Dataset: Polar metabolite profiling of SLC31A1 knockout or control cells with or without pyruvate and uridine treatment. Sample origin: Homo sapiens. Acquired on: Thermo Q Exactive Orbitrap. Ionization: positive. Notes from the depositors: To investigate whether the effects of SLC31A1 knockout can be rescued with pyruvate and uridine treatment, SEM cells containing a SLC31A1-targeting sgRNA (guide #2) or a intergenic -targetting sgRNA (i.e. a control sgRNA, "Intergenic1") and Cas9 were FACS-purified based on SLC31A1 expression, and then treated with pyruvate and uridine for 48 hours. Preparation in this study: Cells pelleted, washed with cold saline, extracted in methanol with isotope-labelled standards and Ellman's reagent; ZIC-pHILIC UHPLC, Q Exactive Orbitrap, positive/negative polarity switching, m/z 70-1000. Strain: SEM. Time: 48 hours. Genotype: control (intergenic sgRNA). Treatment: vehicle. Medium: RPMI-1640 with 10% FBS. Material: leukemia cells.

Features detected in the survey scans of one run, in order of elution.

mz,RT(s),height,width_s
146.045,549,6.6e4,13
485.071,549,5.4e4,13
340.086,551,3.0e5,12
339.069,551,2.3e5,44
473.118,551,2.0e5,12
127.039,551,1.7e5,15
96.044,551,1.3e5,47
434.096,551,1.3e5,28
308.097,551,1.3e5,40
365.106,551,1.3e5,92
185.056,551,1.3e5,7
345.042,551,1.1e5,13
323.144,551,1.0e5,15
431.057,551,9.9e4,22
414.103,551,9.6e4,19
263.123,551,8.4e4,9
277.074,551,8.3e4,10
120.044,551,6.9e4,10
132.102,551,6.2e4,10
138.091,551,5.2e4,9
248.124,552,3.2e5,21
291.068,552,2.5e5,12
666.129,552,2.3e5,12
323.107,552,2.2e5,18
569.143,552,2.2e5,16
410.128,552,2.1e5,37
316.064,552,2.0e5,10
164.055,552,2.0e5,16
407.080,552,1.9e5,21
155.045,552,1.3e5,22
449.089,552,1.2e5,40
346.112,552,1.2e5,27
401.069,552,1.2e5,22
389.070,552,1.0e5,27
305.086,552,1.0e5,21
267.097,552,1.0e5,12
329.047,552,9.7e4,21
317.047,552,6.7e4,10
238.092,554,2.7e5,21
290.098,554,2.4e5,13
